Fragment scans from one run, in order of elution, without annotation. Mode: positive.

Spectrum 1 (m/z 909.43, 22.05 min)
[537.1794(36) 587.0406(24) 612.9807(138) 613.7947(45) 629.7959(20) 631.0966(999) 632.0242(239) 877.1646(21)]

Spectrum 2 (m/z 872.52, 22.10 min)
[533.1978(171) 534.1655(56) 592.1260(53) 593.1592(999) 594.1814(273)]

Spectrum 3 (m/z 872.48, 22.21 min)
[533.2043(138) 534.2183(64) 592.0361(37) 593.1111(999) 594.1836(300)]

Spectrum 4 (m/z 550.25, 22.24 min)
[169.0992(47) 181.8231(59) 189.0085(52) 197.0468(27) 199.2259(33) 226.1720(46) 242.0970(27) 254.1006(34) 255.0238(88) 265.0284(36) 267.2386(38) 278.8806(27) 282.1344(36) 319.0700(38) 334.7347(35) 340.8292(34) 345.1144(31) 346.0969(37) 360.1163(26) 395.2139(30) 401.8461(52) 411.2444(35) 414.7166(43) 426.1308(37) 443.0880(170) 457.3840(75) 458.0908(999) 535.1675(165)]

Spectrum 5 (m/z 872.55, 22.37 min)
[533.1951(126) 534.2131(68) 592.1121(40) 593.1531(999) 594.1965(353)]

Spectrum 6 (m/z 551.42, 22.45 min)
[183.1006(51) 184.8682(65) 203.0078(33) 209.1321(35) 255.0535(126) 266.7085(39) 275.0983(38) 281.0349(77) 293.1660(31) 306.1910(38) 309.0494(31) 319.2022(32) 321.1506(33) 333.0720(32) 334.0771(34) 341.8348(32) 359.1277(47) 360.0691(42) 414.1354(32) 415.3405(48) 426.0786(37) 443.3118(42) 454.1805(34) 458.1057(999) 459.1148(354) 494.0947(52) 535.2157(110) 551.4226(38)]

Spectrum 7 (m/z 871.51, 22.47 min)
[533.1665(264) 534.2532(39) 592.0819(63) 593.1182(999) 594.2065(109)]

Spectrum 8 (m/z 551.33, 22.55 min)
[191.0455(35) 202.9415(61) 226.9290(35) 235.1505(37) 255.0811(134) 256.1383(48) 282.8743(38) 294.0267(30) 320.9594(50) 333.0372(37) 345.0511(33) 347.0643(44) 356.0283(28) 369.1012(30) 397.3256(36) 399.1667(68) 411.9462(57) 413.1830(49) 414.4594(33) 431.4449(34) 443.1480(34) 458.0377(999) 459.0903(424) 470.1758(61) 494.1229(34) 495.2014(28) 535.0398(61) 536.0818(30)]

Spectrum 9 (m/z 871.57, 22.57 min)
[533.1705(258) 534.1956(80) 561.1643(21) 592.0607(78) 593.1465(999) 594.1672(167)]

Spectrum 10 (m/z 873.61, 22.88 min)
[533.2222(137) 534.1521(280) 535.0437(91) 592.2301(50) 593.1476(481) 594.1416(999) 595.1691(335) 596.1907(35) 871.6367(31)]

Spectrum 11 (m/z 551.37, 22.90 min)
[186.9132(62) 208.8691(89) 222.1017(88) 237.2625(49) 247.2156(46) 254.9978(74) 272.9259(44) 283.3141(87) 296.0903(73) 298.9475(101) 300.8159(42) 306.0928(80) 317.2445(78) 345.2357(95) 371.2394(84) 374.0129(76) 399.1375(104) 413.2343(63) 425.2183(40) 426.8386(51) 440.5060(71) 457.4299(98) 458.1387(999) 459.1324(787) 494.3152(220) 507.8234(78) 534.2307(74) 535.2565(120)]

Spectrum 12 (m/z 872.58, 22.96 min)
[533.2126(256) 534.2150(132) 592.2329(111) 593.1808(999) 594.2058(330)]

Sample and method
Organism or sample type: Microcystis aeruginosa
MS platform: LCQ Classic
Study: Microcystis aeruginosa
MassIVE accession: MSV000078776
